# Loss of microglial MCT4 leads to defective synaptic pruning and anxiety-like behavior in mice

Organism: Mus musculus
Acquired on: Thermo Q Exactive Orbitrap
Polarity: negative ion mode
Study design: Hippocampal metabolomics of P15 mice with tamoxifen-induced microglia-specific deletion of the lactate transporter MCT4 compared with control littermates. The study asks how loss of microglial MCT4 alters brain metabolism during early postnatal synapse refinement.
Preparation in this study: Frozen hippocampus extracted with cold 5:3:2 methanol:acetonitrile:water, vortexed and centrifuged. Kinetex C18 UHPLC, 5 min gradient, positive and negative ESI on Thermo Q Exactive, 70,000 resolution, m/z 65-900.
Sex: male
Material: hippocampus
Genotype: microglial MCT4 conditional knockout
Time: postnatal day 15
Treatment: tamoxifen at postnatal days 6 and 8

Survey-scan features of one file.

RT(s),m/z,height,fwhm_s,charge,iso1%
231,193.910,8.3e3,13,-,-
231,117.931,8.2e3,16,-,-
232,191.019,6.8e4,15,-,-
232,218.851,6.5e4,17,-,-
232,372.808,4.5e4,14,-,-
232,156.000,4.1e4,26,-,-
232,346.055,3.9e4,16,-,-
232,240.076,3.7e4,13,-,-
232,374.805,2.1e4,8,-,-
232,236.816,1.9e4,4,-,-
232,199.850,1.9e4,17,-,-
232,223.118,1.6e4,15,-,-
232,363.034,1.6e4,10,-,-
232,376.799,1.6e4,7,-,-
232,98.965,1.5e4,11,-,-
232,222.120,1.5e4,4,-,-
232,227.040,1.3e4,14,-,-
232,288.929,1.2e4,5,-,-
232,426.021,1.1e4,12,-,-
232,298.825,1.1e4,11,-,-
232,455.776,1.0e4,9,-,-
232,134.035,8.5e3,2,-,-
232,317.837,8.3e3,13,-,-
232,219.851,7.9e3,14,-,-
232,134.942,7.8e3,10,-,-
232,119.931,7.7e3,12,-,-
232,227.004,6.9e3,13,-,-
232,141.091,6.5e3,5,-,-
232,338.066,6.1e3,17,-,-
232,116.923,3.6e4,16,-,-
232,394.867,5.3e3,2,-,-
233,178.883,4.5e4,11,-,-
233,255.900,2.1e4,7,-,-
233,332.877,1.6e4,9,-,-
233,215.859,1.6e4,16,-,-
233,376.029,6.4e3,11,-,-
233,276.894,5.8e3,3,-,-
233,179.883,5.6e3,7,-,-
233,197.894,3.9e4,12,-,-
233,136.897,2.9e4,4,-,-
233,137.939,1.2e4,9,-,-
233,110.984,9.8e3,15,-,-
233,254.913,1.9e4,9,-,-
233,275.871,1.6e4,10,-,-
234,99.924,4.8e4,10,-,-
234,100.924,7.6e3,8,-,-
234,454.776,2.8e4,10,-,-
234,374.796,2.4e4,8,-,-
234,132.945,2.3e4,8,-,-
234,98.972,2.1e4,10,-,-
234,314.784,1.7e4,12,-,-
234,348.043,1.4e4,13,-,-
234,300.100,1.3e4,10,-,-
234,319.043,9.3e3,12,-,-
234,217.988,8.4e3,12,-,-
234,154.061,7.3e3,4,-,-
234,162.099,7.1e3,4,-,-
234,403.008,6.7e3,4,-,-
234,198.893,6.4e3,5,-,-
235,176.935,7.0e4,12,-,-
235,276.820,1.8e4,15,-,-
235,323.028,1.3e4,12,-,-
235,229.011,1.2e4,10,-,-
235,277.820,8.0e3,7,-,-
235,234.941,1.5e4,12,-,-
236,316.778,9.2e4,12,-,-
236,194.945,6.7e4,11,-,-
236,116.924,2.1e4,5,-,-
236,176.942,1.0e4,14,-,-
236,99.007,7.5e3,14,-,-
236,241.860,6.5e3,12,-,-
236,456.774,6.4e3,4,-,-
236,236.956,4.5e3,3,-,-
236,125.899,2.4e4,4,-,-
236,135.030,1.6e4,6,-,-
236,232.939,1.4e4,14,-,-
236,175.945,1.2e4,16,-,-
236,318.777,1.2e4,10,-,-
236,236.861,1.2e4,13,-,-
236,237.988,1.2e4,12,-,-
236,197.884,4.7e3,4,-,-
236,155.070,4.6e3,3,-,-
236,292.836,9.6e4,15,-,-
236,317.779,3.6e4,12,-,-
236,259.022,3.1e4,13,-,-
236,394.755,1.6e4,8,1,41
236,373.808,1.5e4,12,-,-
236,239.936,1.0e4,12,-,-
236,240.858,9.6e3,11,-,-
236,239.860,9.6e3,16,-,-
237,171.005,6.5e4,15,-,-
237,180.899,1.9e4,15,-,-
237,320.837,1.3e4,11,-,-
237,318.836,9.2e3,13,-,-
237,256.820,6.9e3,12,-,-
237,262.818,6.8e3,22,-,-
237,259.818,6.3e3,15,-,-
237,93.027,6.0e3,11,-,-
237,208.108,5.8e3,7,-,-
237,370.813,5.7e3,6,-,-
237,100.990,4.5e3,15,-,-
237,136.963,1.8e4,3,-,-
237,242.859,1.6e4,16,-,-
237,218.857,1.4e4,16,-,-
238,162.018,6.0e3,17,-,-
238,201.903,2.2e4,37,-,-
238,298.818,6.8e3,9,-,-
238,306.076,6.4e3,17,-,-
238,271.971,5.5e3,10,-,-
238,216.862,5.4e3,7,-,-
238,194.891,4.0e3,3,-,-
239,145.050,7.5e3,5,-,-
239,300.101,6.9e3,6,-,-
240,144.976,2.1e4,7,-,-
240,156.004,1.8e4,26,-,-
240,203.904,1.4e4,36,-,-
240,96.971,1.2e4,6,-,-
240,156.959,9.1e3,19,-,-
240,260.818,6.1e3,12,-,-
240,204.903,3.1e4,39,-,-
240,293.836,1.8e4,16,-,-
240,136.897,1.7e4,2,-,-
240,241.059,7.0e3,10,-,-
240,228.063,6.9e3,20,-,-
240,244.861,6.7e3,11,-,-
240,201.948,4.4e3,12,-,-
240,94.976,1.5e4,20,-,-
240,136.963,1.2e4,3,-,-
240,147.048,8.0e3,20,-,-
240,322.839,5.9e3,9,-,-
240,306.990,5.8e3,12,-,-
240,185.081,4.7e3,15,-,-
241,116.932,4.0e4,4,-,-
241,95.951,4.6e3,6,-,-
241,196.975,4.4e3,2,-,-
242,125.899,7.9e3,6,-,-
242,186.899,3.1e3,5,-,-
242,273.966,8.8e4,18,1,10
243,244.939,2.4e4,19,-,-
243,135.030,1.2e4,12,-,-
243,136.039,4.1e3,5,-,-
243,355.882,4.1e3,6,-,-
243,158.897,4.0e3,4,-,-
244,353.882,6.0e3,11,-,-
244,134.071,5.3e3,27,-,-
244,242.867,4.9e3,41,-,-
244,137.023,3.1e3,7,-,-
245,119.060,8.9e3,25,-,-
245,350.882,5.5e3,13,-,-
245,344.795,4.4e3,6,-,-
245,403.008,4.3e3,4,-,-
245,119.923,4.3e3,9,-,-
245,358.884,3.5e3,7,-,-
245,337.796,9.0e4,10,-,-
245,339.796,6.5e4,10,-,-
245,356.881,8.5e3,14,-,-
245,354.880,8.2e3,11,-,-
246,334.797,9.1e4,10,1,15
246,92.024,8.7e4,4,-,-
246,194.896,1.5e4,12,-,-
246,399.762,1.0e4,6,-,-
246,89.013,5.6e3,33,-,-
246,194.917,5.2e3,16,-,-
246,332.802,4.8e3,5,-,-
246,363.034,4.8e3,6,-,-
246,145.086,4.1e3,10,-,-
246,201.112,3.2e3,3,-,-
247,398.761,1.3e4,8,-,-
247,397.762,9.8e3,7,-,-
247,142.989,3.8e3,7,-,-
247,264.820,3.2e3,4,-,-
247,197.909,5.1e3,14,-,-
247,243.872,3.8e3,7,-,-
248,402.763,5.7e3,6,-,-
248,292.890,5.5e3,13,-,-
248,400.762,1.3e4,9,-,-
248,396.761,7.1e3,6,-,-
249,236.870,6.7e4,45,-,-
249,242.872,6.4e4,51,-,-
249,194.897,1.3e4,4,-,-
249,317.922,9.3e3,9,-,-
249,144.055,7.7e3,22,-,-
249,394.764,7.2e3,7,-,-
249,159.066,6.1e3,19,-,-
249,290.893,5.8e3,7,-,-
249,318.847,5.5e3,39,-,-
249,316.847,3.4e3,3,-,-
249,239.871,6.1e4,44,-,-
249,210.930,8.9e3,6,-,-
249,241.870,8.6e3,38,-,-
249,171.066,7.0e3,16,-,-
249,235.871,6.3e3,36,-,-
249,142.040,3.2e3,7,-,-
250,144.975,1.1e4,8,-,-
250,142.981,8.2e3,9,-,-
250,235.953,4.3e3,5,-,-
250,139.039,3.3e3,8,-,-
250,273.883,3.3e4,22,-,-
250,107.035,2.1e4,16,-,-
250,131.035,9.7e3,20,-,-
